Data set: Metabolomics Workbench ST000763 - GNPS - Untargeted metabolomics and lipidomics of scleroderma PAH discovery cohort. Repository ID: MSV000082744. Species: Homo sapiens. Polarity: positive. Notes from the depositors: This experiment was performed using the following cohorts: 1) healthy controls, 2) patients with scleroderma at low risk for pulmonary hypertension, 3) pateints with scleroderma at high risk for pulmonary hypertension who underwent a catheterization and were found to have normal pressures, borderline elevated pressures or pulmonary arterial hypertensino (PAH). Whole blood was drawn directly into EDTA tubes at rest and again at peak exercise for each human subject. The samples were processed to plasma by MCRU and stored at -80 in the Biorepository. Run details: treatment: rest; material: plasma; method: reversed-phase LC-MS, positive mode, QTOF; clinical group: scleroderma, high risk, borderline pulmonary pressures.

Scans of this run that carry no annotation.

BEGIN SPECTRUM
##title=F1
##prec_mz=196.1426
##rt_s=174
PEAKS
54.9442 1.1
68.0515 1.2
69.9624 10.0
71.0672 2.4
71.9421 12.1
73.0325 5.5
95.0353 1.4
110.9857 1.5
112.0505 11.2
113.9513 80.6
131.9624 8.7
137.1078 2.5
154.1010 4.4
154.9769 100.0
178.1217 3.8
179.0885 2.8
179.1291 3.8
196.1457 17.1
END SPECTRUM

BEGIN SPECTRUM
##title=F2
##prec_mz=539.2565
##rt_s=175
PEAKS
107.0517 2.4
131.0516 2.9
131.0841 4.7
141.0708 2.4
144.0632 2.2
159.0817 22.1
175.0146 11.3
223.0663 2.7
231.0801 5.4
231.0890 1.4
483.1884 19.6
504.4134 2.1
522.3727 4.2
522.4211 10.4
539.2560 100.0
END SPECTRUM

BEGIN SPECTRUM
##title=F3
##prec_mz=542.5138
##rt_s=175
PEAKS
100.1134 43.1
199.1796 9.2
207.1727 8.2
217.1728 7.2
225.0030 4.9
225.1857 6.1
227.2027 3.7
235.2135 5.0
273.2462 6.8
327.1971 5.9
425.4031 6.7
461.4321 3.5
471.4066 8.0
471.4248 33.2
482.2263 7.2
482.3580 12.6
489.4288 35.2
507.3307 9.2
507.4080 3.7
507.4410 32.2
525.4478 37.3
542.5140 100.0
END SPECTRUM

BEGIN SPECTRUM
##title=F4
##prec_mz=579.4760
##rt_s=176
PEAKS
59.0635 24.2
100.1158 4.5
119.0854 14.1
120.0860 7.4
121.0960 4.8
125.0925 7.5
134.0675 4.2
171.1048 6.1
279.2321 7.1
333.2828 7.4
391.3890 5.3
399.2048 7.2
414.1773 6.4
429.3626 4.7
519.3223 5.1
519.3845 5.1
525.4493 8.2
534.2830 100.0
543.4796 13.3
561.4304 3.2
561.4589 10.6
561.4938 66.3
END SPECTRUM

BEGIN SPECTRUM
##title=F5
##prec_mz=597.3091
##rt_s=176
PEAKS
59.0623 6.7
219.1802 1.9
263.2327 3.4
269.1377 1.6
281.2495 4.6
281.2675 1.7
317.2719 3.8
401.3382 1.1
403.2094 3.4
455.1357 25.6
461.2472 1.2
537.2815 10.7
537.3553 1.3
561.4813 3.9
562.4737 3.3
562.4951 3.6
579.4479 1.0
579.4949 5.8
579.5210 2.1
580.5018 3.3
580.5287 1.0
597.3033 100.0
END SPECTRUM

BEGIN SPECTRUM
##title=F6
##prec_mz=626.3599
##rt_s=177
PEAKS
88.0772 2.9
88.1134 12.4
100.1148 1.2
119.0952 0.9
167.0708 6.2
281.0540 0.7
348.1936 1.1
433.3686 25.5
539.2545 6.2
566.3220 0.9
566.3372 1.4
567.3570 1.9
591.5100 1.4
609.3936 14.7
626.3553 100.0
END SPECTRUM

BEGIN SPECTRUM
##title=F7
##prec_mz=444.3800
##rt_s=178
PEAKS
59.0626 37.8
59.0827 0.7
100.1107 2.7
102.1242 0.6
124.0855 0.7
199.0714 1.7
217.9614 0.9
284.2725 1.0
315.1818 3.2
324.2259 2.2
381.3722 2.3
391.3654 2.4
399.2432 4.0
408.3913 1.2
409.3652 0.8
427.2256 3.7
427.3056 1.7
427.3683 1.2
427.3873 0.8
444.3815 100.0
END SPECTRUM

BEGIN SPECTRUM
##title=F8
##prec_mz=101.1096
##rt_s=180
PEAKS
54.0464 1.7
55.0578 15.0
56.0611 22.7
59.0635 28.9
60.0465 1.0
82.9954 0.9
83.0875 4.3
84.0912 29.1
101.1115 100.0
END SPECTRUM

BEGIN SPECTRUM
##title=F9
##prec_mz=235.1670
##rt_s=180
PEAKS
57.0742 4.3
113.9492 1.0
144.0842 1.8
149.0797 2.4
152.0751 1.8
156.0732 2.8
157.0183 4.9
174.0797 4.9
179.1049 19.1
193.1106 0.7
205.1005 0.7
217.0510 2.9
218.0965 1.4
218.1102 10.5
235.1683 100.0
END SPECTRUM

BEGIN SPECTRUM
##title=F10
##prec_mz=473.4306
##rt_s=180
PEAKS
59.0638 12.9
70.0664 2.6
88.0770 42.8
88.1136 100.0
121.0984 1.1
163.1507 1.3
244.1819 7.2
305.1833 4.0
306.1913 10.3
374.2115 3.0
391.3547 2.0
413.2633 8.3
438.3968 7.5
473.4250 94.1
END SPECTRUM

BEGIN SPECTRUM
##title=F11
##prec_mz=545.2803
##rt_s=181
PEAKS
131.0238 1.1
144.9501 2.1
165.0317 3.0
183.0414 10.9
229.0022 31.1
361.0966 2.6
379.1040 9.2
435.1694 100.0
545.2772 36.7
END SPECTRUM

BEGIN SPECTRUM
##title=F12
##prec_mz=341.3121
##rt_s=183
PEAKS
59.0634 46.7
83.0827 4.0
85.0664 11.7
88.1112 6.2
100.1136 6.8
143.1579 6.5
144.0998 3.9
152.0626 25.4
165.0723 19.2
167.0852 5.1
198.1083 12.0
228.0952 4.6
229.0410 23.8
240.1315 11.8
242.1457 12.2
247.0515 5.1
254.1475 4.2
296.1774 5.6
296.2967 7.9
299.2532 4.5
323.2268 100.0
341.3119 40.5
END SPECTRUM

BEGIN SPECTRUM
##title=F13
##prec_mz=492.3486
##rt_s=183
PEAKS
86.0983 1.7
100.1136 1.7
101.1124 1.0
102.1275 1.1
163.0107 1.1
166.0681 0.9
251.0445 5.1
307.1118 6.4
363.1716 12.3
367.2787 0.9
369.0067 1.2
383.0693 0.9
409.2027 1.4
411.0905 3.0
418.2191 0.8
419.2346 11.7
433.2694 7.3
448.1785 0.8
475.1845 1.7
475.2962 25.5
475.3891 1.2
492.3442 100.0
END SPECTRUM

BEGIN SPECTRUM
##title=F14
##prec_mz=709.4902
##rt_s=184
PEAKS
100.1160 8.2
184.0730 11.1
323.2270 43.8
324.2281 41.6
365.2680 13.0
365.3209 11.1
367.2661 9.2
425.3119 8.4
589.2694 9.9
589.4167 5.0
607.5032 11.2
608.5025 84.4
649.2217 8.7
649.3152 8.7
649.3942 14.5
649.4348 7.0
649.4640 32.8
649.5386 12.2
651.3763 21.8
668.5394 12.9
673.5292 7.7
709.4979 100.0
END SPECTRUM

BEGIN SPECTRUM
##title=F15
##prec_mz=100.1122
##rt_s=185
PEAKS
53.0424 3.9
55.0581 100.0
83.0879 74.1
100.1146 62.9
END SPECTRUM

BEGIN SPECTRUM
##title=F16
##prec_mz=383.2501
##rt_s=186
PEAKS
323.2266 100.0
324.2240 1.3
341.2369 2.3
383.2523 36.0
END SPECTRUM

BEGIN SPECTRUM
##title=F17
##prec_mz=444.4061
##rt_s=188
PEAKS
59.0647 1.5
83.0896 1.1
100.1134 21.8
185.1159 1.7
309.2134 10.0
310.2146 23.0
323.2246 29.0
324.2296 100.0
342.2365 1.6
383.2456 3.6
384.2500 17.0
384.2835 6.9
399.2516 1.3
427.3095 1.2
END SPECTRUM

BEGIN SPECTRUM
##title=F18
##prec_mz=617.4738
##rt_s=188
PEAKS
281.2425 0.7
337.2323 4.8
339.2501 2.0
497.1938 1.1
498.1330 0.8
498.2767 0.7
499.1635 0.5
540.2820 1.7
558.1635 2.6
599.4250 0.5
600.5002 0.7
600.5314 0.9
600.5407 0.5
615.4927 0.5
617.4741 100.0
END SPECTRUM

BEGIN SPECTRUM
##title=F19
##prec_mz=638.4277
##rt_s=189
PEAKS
59.0629 12.7
184.0706 0.7
294.2077 1.2
363.1653 1.5
475.3017 0.9
526.1725 0.7
553.2521 1.2
565.2524 0.6
582.2365 1.6
582.2575 1.9
593.3561 3.3
593.3809 1.2
603.4402 1.1
621.3069 6.1
621.3593 2.3
638.4282 100.0
END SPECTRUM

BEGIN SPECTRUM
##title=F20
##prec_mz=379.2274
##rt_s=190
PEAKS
84.0804 4.4
101.1077 4.8
236.0592 8.9
254.1479 6.2
258.9586 7.8
279.0952 6.4
280.0957 38.4
280.1216 6.5
296.1662 17.4
296.2081 13.3
319.2148 1.7
321.1974 1.7
338.2003 100.0
356.2151 7.3
379.2296 29.8
END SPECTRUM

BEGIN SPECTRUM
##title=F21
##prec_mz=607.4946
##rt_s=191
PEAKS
59.0626 4.0
100.1068 1.6
101.1155 1.2
165.0907 13.4
323.2285 100.0
341.2418 2.9
431.3939 27.1
473.2181 5.2
547.2465 17.0
547.2714 9.7
563.2491 3.8
589.4055 1.9
607.4956 95.4
END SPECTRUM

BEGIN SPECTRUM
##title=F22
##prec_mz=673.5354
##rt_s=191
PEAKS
100.1141 1.7
315.2275 1.7
329.2435 100.0
367.2815 17.2
389.2620 8.8
574.4167 3.9
613.4118 1.5
613.5026 10.4
673.5377 77.3
END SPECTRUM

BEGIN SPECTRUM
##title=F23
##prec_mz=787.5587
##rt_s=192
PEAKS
184.0725 5.2
309.2102 22.4
383.2513 7.0
401.2582 5.2
443.2635 92.3
443.3338 2.7
443.3519 2.3
475.2891 2.6
503.1945 3.1
503.2092 1.7
635.4817 6.0
635.5143 2.5
653.5045 9.1
667.5033 7.8
667.5288 3.3
695.5212 1.3
725.2306 1.4
727.4468 4.3
727.4661 3.1
727.5387 33.9
769.5179 1.4
787.5618 100.0
END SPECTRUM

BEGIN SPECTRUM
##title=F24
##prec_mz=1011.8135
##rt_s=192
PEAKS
309.2106 5.1
323.2213 2.6
383.2489 1.9
401.2535 1.3
635.5005 1.5
635.5225 1.8
653.4940 3.2
667.5122 99.7
727.4629 2.4
727.5316 10.6
951.6400 3.3
951.6815 1.4
951.7222 2.2
951.7503 2.4
1011.8062 100.0
END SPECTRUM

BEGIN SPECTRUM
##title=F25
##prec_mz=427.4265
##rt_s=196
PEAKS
59.0646 8.1
83.0875 8.5
88.1137 12.8
100.1125 100.0
101.1126 20.4
159.0193 8.3
165.0906 5.7
256.2562 9.4
307.2437 31.6
311.2990 4.6
328.3229 59.4
366.9656 5.0
367.2701 20.7
371.1984 53.0
374.3629 5.1
385.2366 11.6
392.3614 16.9
409.3454 11.6
410.3052 5.0
410.3673 6.3
411.0977 5.3
427.4216 98.2
END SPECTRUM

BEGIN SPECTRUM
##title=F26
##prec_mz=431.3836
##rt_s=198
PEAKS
59.0639 2.9
88.1111 2.1
95.0872 2.7
97.0997 2.2
100.1138 3.8
109.1048 1.9
121.0969 2.0
163.1472 4.2
165.0942 3.9
175.1493 4.0
181.1615 3.1
198.1911 3.2
227.1606 4.8
228.1983 12.5
244.1925 11.7
244.2585 2.1
348.1961 6.8
349.2462 6.8
371.1694 6.1
389.2202 5.4
413.3282 7.4
431.3848 100.0
END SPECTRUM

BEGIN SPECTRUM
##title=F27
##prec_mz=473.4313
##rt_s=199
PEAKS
59.0624 19.8
88.0771 16.1
88.1123 17.6
100.1136 4.1
102.1286 1.6
173.1313 3.1
189.0205 3.2
198.1693 3.3
219.1734 2.6
248.9290 2.8
301.1480 9.2
353.2370 25.2
390.2319 5.8
390.2481 9.3
413.2170 3.6
413.2622 100.0
414.2706 6.0
420.3991 2.4
431.2552 6.1
456.4099 2.5
473.4297 22.0
END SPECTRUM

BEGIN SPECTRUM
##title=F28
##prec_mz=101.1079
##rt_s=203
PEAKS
53.0036 1.4
55.0578 26.5
56.0610 56.1
56.0815 1.4
59.0372 1.9
59.0634 100.0
60.0479 7.7
60.0593 1.5
83.0890 10.3
84.0906 53.6
END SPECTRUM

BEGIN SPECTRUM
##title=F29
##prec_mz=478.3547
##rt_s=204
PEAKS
88.0757 25.9
88.1136 100.0
149.0253 3.0
420.2615 1.1
461.3546 3.1
END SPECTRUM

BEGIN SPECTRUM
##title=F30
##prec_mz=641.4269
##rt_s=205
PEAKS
59.0659 2.1
100.1188 5.5
111.0949 1.0
219.1754 91.6
361.2267 13.9
361.2444 3.5
405.2367 5.5
427.1601 7.6
542.3505 4.3
581.3263 4.4
583.4040 4.4
641.4185 100.0
END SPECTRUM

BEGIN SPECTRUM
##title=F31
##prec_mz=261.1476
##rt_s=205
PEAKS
54.9923 6.2
71.0874 2.8
88.1104 6.3
98.9758 100.0
99.9782 28.1
99.9903 5.1
140.0036 40.0
141.0047 30.0
142.0828 10.0
158.9999 23.4
159.0339 29.4
159.9700 10.7
160.0008 11.7
160.0333 30.3
177.0326 9.0
183.0643 4.6
200.0573 14.3
201.0197 7.2
201.0281 2.4
201.0604 40.6
201.1108 9.6
220.0755 7.5
END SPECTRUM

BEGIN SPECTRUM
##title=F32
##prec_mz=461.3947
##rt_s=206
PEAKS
59.0642 28.1
88.1098 2.4
100.1096 5.2
101.1212 7.0
120.0910 3.2
135.0792 6.0
139.0732 5.1
165.0918 3.7
187.1101 4.7
205.1288 3.7
236.9330 6.7
331.2039 3.1
340.9871 8.0
360.1912 10.9
378.2543 2.8
416.2166 30.0
420.1974 19.5
443.3438 14.3
443.3640 7.9
443.3786 7.3
444.3165 1.8
461.3948 100.0
END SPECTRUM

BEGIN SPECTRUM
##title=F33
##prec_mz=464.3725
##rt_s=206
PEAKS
74.0986 55.0
88.1173 1.3
137.0930 1.8
139.0773 1.5
147.0650 2.8
165.0911 20.2
223.0666 5.0
280.1318 1.7
299.8497 1.8
341.0235 2.4
343.0060 2.4
365.2124 1.5
381.2061 2.0
381.2198 1.5
404.3712 2.4
405.2088 2.1
423.3314 2.6
428.4050 1.6
429.0914 11.2
429.3750 10.7
446.3692 5.4
464.3795 100.0
END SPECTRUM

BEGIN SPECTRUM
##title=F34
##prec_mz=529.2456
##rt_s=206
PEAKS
95.0872 3.5
113.0977 27.1
223.0546 1.9
228.9991 3.2
235.1375 1.3
256.2651 17.2
271.2159 1.1
279.1101 4.9
300.9016 1.5
335.1649 2.3
335.1843 5.4
361.0930 5.6
408.8730 2.5
408.9971 1.7
409.2712 1.7
417.1567 28.6
423.2383 5.2
469.0242 4.5
512.3226 0.9
529.2490 100.0
END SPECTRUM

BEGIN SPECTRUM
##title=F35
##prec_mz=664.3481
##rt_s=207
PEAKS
83.0872 0.8
100.1135 11.8
184.0842 1.5
279.2301 1.8
509.1855 0.6
565.2390 0.9
583.2300 0.6
601.4111 0.6
604.2527 1.2
604.3187 1.2
647.3879 1.0
664.3505 100.0
END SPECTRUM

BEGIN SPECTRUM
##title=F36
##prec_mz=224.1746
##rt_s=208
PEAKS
77.0405 4.6
82.0630 4.8
84.0821 6.0
93.0668 5.5
98.0760 5.0
99.0545 3.8
112.0495 4.7
122.0714 4.9
123.0534 15.2
140.0415 8.7
140.0844 11.2
140.1153 7.0
141.1424 11.3
150.0280 11.9
164.1171 12.1
165.0584 5.1
165.1366 6.8
182.0930 6.3
182.1293 31.1
182.1691 4.3
207.1241 4.5
224.1761 100.0
END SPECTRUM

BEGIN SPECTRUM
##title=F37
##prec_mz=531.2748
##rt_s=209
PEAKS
91.0558 0.7
111.0425 0.6
117.0722 0.9
119.0860 35.6
133.0647 10.5
135.0775 1.1
145.1003 0.7
235.1495 3.4
243.0999 1.7
253.1625 1.2
261.1089 0.6
263.1273 4.7
307.1161 3.4
397.2026 11.0
411.1806 4.5
531.2724 100.0
END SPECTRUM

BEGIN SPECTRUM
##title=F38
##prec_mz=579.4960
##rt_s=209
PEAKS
59.0632 6.1
175.1461 2.3
184.0717 6.3
261.2206 2.8
279.2332 9.2
411.3588 2.6
417.3779 2.6
419.3687 6.1
433.3701 6.2
443.3529 5.7
480.2913 2.8
519.1633 3.9
519.2935 2.9
519.3771 2.9
525.4542 3.9
526.4842 2.9
543.3226 4.0
543.4698 25.3
544.4714 4.0
561.4833 100.0
562.3155 3.0
579.4911 74.0
END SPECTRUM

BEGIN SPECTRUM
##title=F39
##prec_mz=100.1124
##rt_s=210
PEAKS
53.0424 4.3
55.0579 100.0
83.0877 75.2
100.1138 68.9
END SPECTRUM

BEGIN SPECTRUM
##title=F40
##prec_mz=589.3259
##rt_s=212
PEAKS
59.0631 12.6
100.1138 0.8
133.0650 0.6
198.1713 0.7
291.1579 0.6
317.1869 1.1
506.3264 1.1
507.2177 0.8
527.1544 2.5
529.1801 1.4
529.2434 0.6
529.2775 0.8
529.3441 0.6
529.3830 0.6
571.2228 1.1
572.3095 1.1
572.3534 2.6
572.4294 2.6
589.3283 100.0
END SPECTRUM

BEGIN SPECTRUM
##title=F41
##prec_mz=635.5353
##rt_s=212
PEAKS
59.0622 12.7
100.1195 1.6
101.1176 1.2
119.0839 1.6
219.1730 0.9
250.1832 2.8
263.1295 1.0
337.2133 2.2
353.2047 1.7
355.2103 7.1
535.2543 2.7
562.4005 2.1
575.3372 2.1
575.3885 10.3
579.2672 7.3
597.4253 0.7
600.5117 2.9
617.4341 2.9
618.3400 5.3
635.5367 100.0
END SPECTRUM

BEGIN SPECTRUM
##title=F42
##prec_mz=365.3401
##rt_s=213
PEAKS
59.0647 10.5
67.0560 15.8
84.0822 6.2
109.1004 100.0
143.1496 13.6
172.9808 17.9
180.0783 6.1
181.1348 12.2
185.0959 6.2
236.1394 10.4
244.9167 17.7
263.1461 29.4
264.1348 35.0
264.1605 14.7
268.1752 11.1
278.1617 17.0
281.1932 7.6
282.1463 49.5
306.2158 13.9
323.1656 12.2
323.2075 16.3
347.2324 12.7
END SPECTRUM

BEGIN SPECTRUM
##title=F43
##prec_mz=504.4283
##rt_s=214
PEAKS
59.0634 3.0
164.0860 2.5
165.0916 5.7
205.1218 1.1
384.2533 1.5
391.2872 1.1
428.3645 100.0
446.3769 41.7
504.4271 43.3
END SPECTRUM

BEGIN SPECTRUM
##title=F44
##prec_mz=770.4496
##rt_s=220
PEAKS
100.1078 0.8
100.1191 1.5
129.0502 1.4
184.0722 6.8
383.2223 4.7
403.2152 0.8
431.2325 5.9
549.2639 1.9
616.1663 7.0
666.3348 1.8
671.3547 2.1
708.3459 3.8
710.1833 11.3
710.2143 1.1
710.3441 5.9
710.3611 14.0
770.4448 100.0
END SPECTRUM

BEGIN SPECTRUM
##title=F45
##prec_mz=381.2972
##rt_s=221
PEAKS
127.0828 2.2
172.9390 6.1
172.9487 3.1
214.9528 2.7
214.9911 4.0
238.1098 1.9
240.9911 4.3
256.9661 2.0
260.9260 1.7
260.9500 6.1
260.9618 9.3
280.1397 5.0
294.1815 3.2
298.1664 2.0
320.9758 3.3
321.2162 3.7
339.1785 1.7
339.2019 5.7
345.2067 2.3
364.2651 2.4
364.3109 5.3
381.2952 100.0
END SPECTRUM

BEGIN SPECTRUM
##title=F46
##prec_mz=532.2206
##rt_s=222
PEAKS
88.1171 0.7
119.0924 0.8
147.0192 6.4
147.1196 2.2
165.0336 2.9
210.9916 4.0
215.0801 1.5
225.0694 1.0
228.9961 2.3
233.1894 1.9
271.2050 0.7
287.0249 0.7
305.0274 2.7
305.0408 1.9
323.2244 0.7
361.0967 7.4
401.1171 2.8
417.1582 64.9
532.2216 100.0
END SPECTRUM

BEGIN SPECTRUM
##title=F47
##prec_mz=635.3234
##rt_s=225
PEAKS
59.0623 7.5
100.1133 3.6
101.1107 2.8
163.1136 4.1
213.1623 3.5
219.1781 6.7
250.1744 3.2
321.2328 2.2
467.1243 3.5
467.1410 5.9
515.3251 3.6
523.1835 10.8
523.2076 5.5
573.1884 8.4
575.1466 7.7
575.3793 3.9
579.2539 17.9
591.2144 2.9
617.1509 2.0
617.1835 2.5
618.1717 2.5
635.3275 100.0
END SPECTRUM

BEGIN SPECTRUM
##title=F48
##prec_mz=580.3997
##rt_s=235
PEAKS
88.1154 3.8
100.1167 1.9
115.0554 1.7
119.0850 25.3
133.0630 2.9
221.1568 1.8
261.1058 1.9
291.2326 3.4
349.3040 2.1
391.3038 1.8
401.2668 4.1
413.2689 5.8
429.3018 7.7
443.2819 5.6
516.4851 2.6
520.3301 2.7
526.4651 1.8
562.4923 13.5
563.3782 62.1
563.4395 2.1
563.4830 2.7
580.3990 100.0
END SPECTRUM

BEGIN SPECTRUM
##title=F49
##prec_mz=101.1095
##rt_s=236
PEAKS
54.0451 1.7
55.0578 14.2
56.0606 21.3
59.0628 28.1
60.0476 1.3
83.0872 1.5
84.0916 21.2
101.1103 100.0
END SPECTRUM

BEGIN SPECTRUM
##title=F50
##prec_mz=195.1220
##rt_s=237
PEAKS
59.0735 11.6
89.0555 14.2
98.9827 15.0
107.0517 5.2
108.0573 5.2
111.0536 23.8
135.0504 11.6
153.0294 12.4
153.1022 27.9
195.1222 100.0
END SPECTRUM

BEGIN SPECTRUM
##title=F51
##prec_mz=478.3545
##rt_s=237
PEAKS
88.0761 27.2
88.1127 100.0
391.2730 1.6
436.1824 2.4
END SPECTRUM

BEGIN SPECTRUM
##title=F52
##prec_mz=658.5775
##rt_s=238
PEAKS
83.0903 2.6
100.1131 44.7
103.0362 1.4
133.0869 3.1
251.1460 2.6
317.1846 1.2
320.1974 2.9
473.2590 8.8
536.7910 7.5
557.3051 3.8
597.4208 3.3
598.4212 83.4
617.4446 2.0
640.4693 2.0
641.3564 4.1
641.4824 3.1
641.5155 3.1
658.5757 100.0
END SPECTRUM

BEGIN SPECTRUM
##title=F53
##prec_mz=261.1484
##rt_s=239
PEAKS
71.9525 2.6
88.1154 7.3
98.9755 100.0
99.9797 39.4
140.0024 42.4
141.0059 20.6
144.0677 3.7
158.9913 7.5
159.0030 7.8
159.0273 19.1
159.0372 16.2
159.9999 8.8
160.0079 5.9
160.0349 14.7
177.0735 4.1
191.0845 8.6
200.0574 3.3
200.9302 8.8
201.0298 6.6
201.0652 11.0
202.0120 4.4
219.1286 4.6
END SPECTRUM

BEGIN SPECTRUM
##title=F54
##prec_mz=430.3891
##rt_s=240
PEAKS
88.1117 0.6
98.0979 1.0
100.1123 0.8
109.1001 0.5
156.1374 3.2
174.1477 11.6
297.2775 15.7
412.3759 1.7
413.3255 1.1
430.3881 100.0
END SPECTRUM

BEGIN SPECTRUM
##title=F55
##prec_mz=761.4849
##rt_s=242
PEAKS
179.1059 4.3
203.1422 1.3
219.1738 86.9
632.3290 1.8
688.3952 3.5
744.4566 10.1
761.4832 100.0
END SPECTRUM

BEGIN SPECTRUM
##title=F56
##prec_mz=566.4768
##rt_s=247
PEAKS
88.0800 1.3
88.1136 21.9
100.1112 1.3
147.1207 1.2
149.1289 1.1
161.1334 2.2
180.0861 1.2
215.1800 1.3
265.1723 1.3
279.1925 1.5
321.2384 3.0
369.3499 56.5
391.3072 1.1
391.3239 1.2
419.3521 4.3
461.3589 4.3
479.3734 24.3
531.4736 1.1
548.3799 1.9
549.3432 1.6
549.4631 1.7
566.4690 100.0
END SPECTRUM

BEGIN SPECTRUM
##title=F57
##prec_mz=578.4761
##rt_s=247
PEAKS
100.1131 5.5
153.0537 2.1
165.0924 2.1
265.1820 2.3
279.2008 3.0
279.2318 3.3
307.2279 3.3
307.2638 3.0
321.2401 3.2
335.2573 2.0
348.1823 2.3
391.3198 3.9
405.2990 2.7
419.3509 10.7
449.3578 5.0
460.3088 4.5
461.3621 11.2
477.3945 2.1
479.3722 72.4
525.4676 9.7
543.4761 31.6
561.4857 100.0
END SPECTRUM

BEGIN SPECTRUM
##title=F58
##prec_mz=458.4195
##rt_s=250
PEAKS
88.0776 31.4
88.1140 100.0
100.1125 9.2
398.2923 27.7
416.2510 6.3
441.3868 13.0
458.4239 48.5
END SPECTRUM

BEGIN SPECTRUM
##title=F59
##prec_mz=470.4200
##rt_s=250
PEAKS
55.0581 2.8
83.0851 3.9
83.0946 1.5
97.1021 1.1
98.9740 1.6
100.1128 84.2
351.2523 27.8
369.2076 3.1
387.2528 2.1
393.2376 3.2
410.2767 2.2
410.2963 6.6
411.2570 1.1
417.3705 3.3
425.3406 1.1
453.3577 2.3
470.4160 100.0
END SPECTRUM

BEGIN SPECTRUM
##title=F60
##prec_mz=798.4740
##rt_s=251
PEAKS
100.1139 3.0
119.0853 1.2
149.0214 16.9
167.0361 5.4
184.0712 9.2
261.1503 6.7
279.1563 7.5
391.2841 77.2
408.2928 1.0
408.3163 1.5
431.2365 5.3
653.1454 2.6
694.2255 4.7
699.3545 1.4
699.3663 3.6
699.3931 2.3
738.2256 3.5
738.3675 5.8
754.3888 2.8
780.5317 18.3
780.5895 5.9
798.4769 100.0
END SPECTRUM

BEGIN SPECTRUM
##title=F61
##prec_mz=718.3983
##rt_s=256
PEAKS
83.0903 1.2
100.1135 14.4
184.0737 7.3
464.3408 3.8
464.3551 1.7
603.5475 0.7
617.1601 2.0
617.1779 2.0
619.1659 1.3
622.2004 2.6
718.3979 100.0
END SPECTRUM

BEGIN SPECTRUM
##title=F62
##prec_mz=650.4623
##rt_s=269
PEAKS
86.0982 0.6
100.1158 1.1
113.0288 0.5
177.0638 0.5
184.0700 30.3
202.0709 3.0
220.0807 15.3
225.0698 1.2
313.1412 1.1
313.1618 0.5
399.1449 3.0
513.4706 0.7
563.3977 0.7
577.2458 2.2
590.4111 0.7
605.3153 49.6
632.4509 1.0
633.3101 3.2
633.3309 0.8
650.4704 100.0
END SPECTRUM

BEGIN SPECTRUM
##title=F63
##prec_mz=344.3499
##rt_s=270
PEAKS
88.1118 2.0
98.9846 9.2
100.1091 2.2
105.0325 1.5
123.0785 1.3
133.0835 1.4
152.0613 5.3
153.0699 4.0
168.0533 1.5
171.0803 3.0
174.9925 10.0
215.0252 6.4
228.0952 1.6
233.0375 3.3
250.9981 11.4
251.0471 2.2
309.0688 2.1
327.0089 22.0
327.0312 1.6
327.0781 98.1
327.2001 14.8
344.3494 100.0
END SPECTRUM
